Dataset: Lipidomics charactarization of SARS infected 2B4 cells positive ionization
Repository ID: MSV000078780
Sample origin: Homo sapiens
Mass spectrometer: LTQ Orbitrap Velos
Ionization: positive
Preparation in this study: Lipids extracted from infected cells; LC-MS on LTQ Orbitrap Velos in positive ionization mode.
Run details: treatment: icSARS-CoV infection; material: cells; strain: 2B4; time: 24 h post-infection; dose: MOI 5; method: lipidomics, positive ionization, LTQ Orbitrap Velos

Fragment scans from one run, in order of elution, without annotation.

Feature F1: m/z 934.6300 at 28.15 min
527.311	6
583.473	4
637.331	6
693.317	26
731.426	22
749.380	100
787.473	9
805.424	25
843.536	8
861.585	5
899.623	11
916.729	6

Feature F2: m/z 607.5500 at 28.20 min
151.120	9
247.195	17
248.196	19
249.185	11
265.203	94
266.223	100
267.229	56
268.225	37
321.233	18
322.254	25
532.524	23
533.529	13
551.356	13
589.481	14

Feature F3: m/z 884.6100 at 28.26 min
183.965	15
282.968	20
508.379	16
510.235	8
603.641	9
605.658	12
624.483	27
625.594	16
628.754	10
699.619	12
848.703	13
856.631	11
866.583	100
867.518	18

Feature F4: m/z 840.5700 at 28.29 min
627.552	4
629.551	5
653.585	8
654.608	13
655.577	100
660.442	7
822.583	18

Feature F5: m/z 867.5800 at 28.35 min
184.079	8
585.473	7
606.661	6
607.606	10
627.615	10
655.571	10
656.565	51
682.566	29
729.507	21
769.598	26
831.659	11
838.676	5
849.564	100
850.616	12

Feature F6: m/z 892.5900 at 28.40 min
483.195	9
501.168	28
539.281	9
557.251	37
651.257	24
689.358	24
707.326	83
745.437	51
763.359	100
801.515	24
818.854	7
819.505	48
857.559	14
874.547	11

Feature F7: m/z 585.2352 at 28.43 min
211.161	23
339.998	15
568.163	100

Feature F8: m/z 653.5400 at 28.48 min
171.037	16
185.047	17
201.109	14
213.106	16
267.197	22
295.187	15
341.289	93
342.267	19
367.298	42
369.254	55
597.341	48
635.463	31
636.470	15
653.548	100

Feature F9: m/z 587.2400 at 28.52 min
211.167	13
212.210	5
213.226	4
341.977	10
569.004	5
570.171	100

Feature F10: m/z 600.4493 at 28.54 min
269.251	7
270.200	8
313.235	100
314.247	90
488.387	4
540.510	4
543.337	12
544.386	98
582.329	28
583.383	23
600.457	24

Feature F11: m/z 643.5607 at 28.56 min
191.103	11
267.208	12
285.197	20
303.210	11
341.248	38
359.251	54
373.120	7
499.300	5
500.321	10
569.467	7
587.405	10
625.499	18
626.460	12
643.565	100

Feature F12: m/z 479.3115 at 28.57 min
237.081	6
293.129	24
423.268	100
424.257	5
461.239	16

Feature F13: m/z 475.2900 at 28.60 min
251.044	8
270.277	6
291.112	6
307.107	54
347.174	14
363.168	100
404.202	5
419.230	34
460.266	14

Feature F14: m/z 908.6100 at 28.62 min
283.025	20
570.431	6
625.766	8
626.715	6
648.497	100
650.625	14
712.700	7
725.446	5
748.714	5
852.616	9
873.690	8
879.536	18
890.625	41
891.704	26

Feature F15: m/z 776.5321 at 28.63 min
184.009	4
577.554	23
591.535	100
592.170	4
758.569	25

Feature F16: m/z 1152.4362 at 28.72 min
286.305	82
605.649	75
606.494	50
627.598	41
822.395	34
837.535	29
911.594	29
1042.099	42
1091.624	33
1108.825	41
1117.506	100
1133.553	64
1134.453	47
1135.063	84

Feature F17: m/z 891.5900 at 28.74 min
505.221	9
507.308	7
539.235	24
583.360	9
611.365	10
630.661	8
631.581	100
706.622	41
831.592	14
855.664	10
856.578	9
862.576	22
873.611	75
874.664	15

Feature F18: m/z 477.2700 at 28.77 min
341.254	8
364.152	5
365.115	7
420.219	20
421.213	100
459.317	35
460.246	11
462.334	5

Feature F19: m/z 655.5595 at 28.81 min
145.092	10
201.076	11
203.081	18
215.076	12
267.183	16
297.174	15
315.196	13
341.263	54
369.274	60
371.247	59
599.286	18
637.588	18
638.338	15
655.551	100

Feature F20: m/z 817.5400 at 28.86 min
95.085	5
109.100	4
184.072	100
185.075	9
606.548	24
632.560	16

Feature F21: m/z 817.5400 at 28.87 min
183.968	8
605.562	10
606.540	62
630.557	9
631.578	12
632.555	100
799.546	14
800.565	4

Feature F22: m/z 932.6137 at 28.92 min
287.043	28
438.201	10
579.192	13
639.221	11
672.626	22
673.458	16
691.304	31
813.609	9
886.631	10
897.621	14
903.602	10
914.670	100
915.544	14
932.610	64

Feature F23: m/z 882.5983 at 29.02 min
283.003	16
572.455	35
607.688	17
622.485	71
623.599	32
627.664	16
795.571	27
822.476	25
846.480	15
847.627	18
857.930	14
864.086	40
864.767	100
865.507	22

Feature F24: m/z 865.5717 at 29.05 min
505.353	8
605.549	15
606.474	6
654.676	23
666.616	6
679.740	14
680.571	100
805.410	8
809.432	5
819.562	8
829.603	6
847.589	48
848.510	17

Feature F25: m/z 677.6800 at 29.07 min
184.021	14
338.335	50
339.330	100
340.306	55
617.439	5
621.388	9
659.448	4
660.448	9

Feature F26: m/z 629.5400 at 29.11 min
271.205	8
289.214	6
341.287	100
342.264	29
343.273	13
345.244	19

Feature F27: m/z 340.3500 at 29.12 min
269.250	4
304.301	53
305.301	12
322.313	100
323.312	23

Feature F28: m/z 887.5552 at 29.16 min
282.962	60
605.546	28
627.546	100
645.516	5
869.591	7

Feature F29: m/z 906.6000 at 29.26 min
622.411	16
635.567	13
646.662	66
688.320	16
755.731	12
819.543	16
846.934	12
850.535	17
870.450	20
874.552	14
877.561	12
888.519	100
889.492	56
898.240	17

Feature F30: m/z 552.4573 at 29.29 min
281.156	5
298.286	32
342.215	6
534.474	100

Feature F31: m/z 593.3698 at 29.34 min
265.178	7
298.291	25
299.243	8
459.326	9
519.422	12
536.296	10
537.317	100
547.434	28
557.477	8
574.529	9
575.478	69
576.422	12
584.765	18
585.439	11

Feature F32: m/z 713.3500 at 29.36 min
578.443	19
579.460	50
639.452	5
650.287	9
657.406	13
683.538	5
695.686	28
696.345	100

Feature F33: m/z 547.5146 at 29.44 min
210.116	100
227.151	34
505.307	5
529.512	5
530.473	80

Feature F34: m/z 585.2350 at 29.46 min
211.123	25
339.952	16
529.350	13
566.571	6
567.585	17
568.213	100

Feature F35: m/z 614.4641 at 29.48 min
269.188	16
270.251	11
275.074	16
327.328	45
328.247	34
358.149	8
481.294	31
513.405	11
557.362	7
558.367	31
579.395	22
596.392	60
597.373	100
598.055	6

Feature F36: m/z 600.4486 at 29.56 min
269.293	11
270.281	10
312.335	5
313.283	100
314.270	87
315.278	5
367.410	4
512.388	4
513.416	26
526.467	4
544.456	19
554.926	6
582.498	42
583.504	31

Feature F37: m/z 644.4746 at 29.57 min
132.079	100
267.290	5
285.237	11
341.283	12
355.366	17
356.359	7
359.275	18
360.336	7
569.587	5
585.547	7
609.465	7
625.802	10
626.521	21
627.437	22

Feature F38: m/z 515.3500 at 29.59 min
402.224	10
403.193	8
403.231	13
458.286	27
459.289	100

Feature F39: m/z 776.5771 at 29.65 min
184.033	100
577.534	26
591.555	72
758.596	88

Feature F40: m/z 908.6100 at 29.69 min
283.052	19
309.319	6
628.609	7
647.618	9
648.600	100
650.576	14
666.321	7
712.543	8
788.546	6
873.750	15
876.474	6
879.529	13
890.750	26
891.729	28

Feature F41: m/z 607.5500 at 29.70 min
248.182	4
265.188	19
266.197	22
267.190	15
268.192	9
298.256	13
322.234	5
342.246	4
532.498	4
533.509	4
551.336	18
589.456	8
590.449	4
607.553	100

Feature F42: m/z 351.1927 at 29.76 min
225.052	13
239.095	9
281.111	53
293.159	4
295.106	100
333.189	30
335.238	5

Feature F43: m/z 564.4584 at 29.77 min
265.105	8
270.257	100
316.302	11
332.297	5
423.373	4
508.417	29
546.436	30

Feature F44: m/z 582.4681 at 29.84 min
298.274	22
299.204	1
316.294	19
372.297	33
373.297	22
456.343	2
526.272	3
564.471	21
565.419	2
582.473	100

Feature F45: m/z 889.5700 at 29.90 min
147.971	6
184.072	76
185.076	10
207.996	6
209.807	6
283.017	100
284.020	22
285.021	14
341.300	7
407.248	7
467.393	6
505.230	11
607.551	15
681.727	7

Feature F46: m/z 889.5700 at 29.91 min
282.961	25
284.074	8
284.978	5
505.300	29
605.400	8
607.532	12
627.603	10
628.559	19
629.550	100
647.625	5
833.538	5
845.657	5
871.551	43
872.588	7

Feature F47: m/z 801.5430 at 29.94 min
184.072	100
185.076	12
219.173	39

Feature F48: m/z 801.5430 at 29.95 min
183.999	12
203.057	6
219.119	100
728.382	9
782.557	6
783.652	19
784.517	34

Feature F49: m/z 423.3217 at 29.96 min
311.200	1
339.299	1
357.345	1
367.264	12
395.260	1
405.323	5
406.370	1
408.294	5
423.326	100

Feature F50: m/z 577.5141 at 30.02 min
123.059	2
135.079	3
151.093	2
165.092	2
237.174	4
239.159	17
247.177	6
265.198	30
321.252	11
341.293	2
503.498	7
521.370	3
559.432	4
577.511	100

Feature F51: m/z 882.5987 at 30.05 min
184.116	8
282.946	28
544.429	9
600.628	15
621.454	23
622.503	100
623.629	29
683.605	20
795.595	19
823.667	8
836.852	8
846.673	11
864.597	82
865.731	14

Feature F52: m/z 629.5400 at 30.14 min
267.213	5
271.195	9
289.191	5
341.283	100
342.265	43
343.264	18
345.241	21
611.499	4
629.548	27

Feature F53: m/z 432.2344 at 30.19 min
219.122	9
299.365	5
306.319	7
311.256	24
312.258	72
313.254	15
320.883	12
322.973	8
375.205	7
376.241	16
397.290	7
413.469	7
414.280	24
415.203	100

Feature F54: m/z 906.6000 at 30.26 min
184.093	8
283.030	9
521.421	10
605.453	10
610.469	7
627.530	7
646.506	50
650.433	9
846.640	11
850.531	10
871.351	12
877.544	9
888.652	100
889.675	28

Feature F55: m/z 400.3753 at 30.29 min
129.014	36
298.276	81
311.275	3
345.118	5
382.339	5
400.370	100

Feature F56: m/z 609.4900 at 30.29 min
237.110	4
298.308	100
299.311	36
337.198	6
590.473	6
591.477	7
609.487	96

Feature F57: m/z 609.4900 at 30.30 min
298.264	100
299.260	40
337.147	6
553.321	9
590.493	17
591.495	22
609.481	79

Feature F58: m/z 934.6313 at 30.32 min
282.986	9
652.521	7
673.619	5
674.537	57
693.417	24
731.510	24
749.372	100
787.570	11
805.479	25
843.576	10
861.456	9
899.595	14
916.589	23
917.477	8

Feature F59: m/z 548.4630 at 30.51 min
219.133	15
270.237	73
305.164	7
492.365	10
530.428	8
531.424	5
548.471	100

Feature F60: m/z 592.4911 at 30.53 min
298.285	100
299.252	6
321.176	19
574.499	42
575.422	9
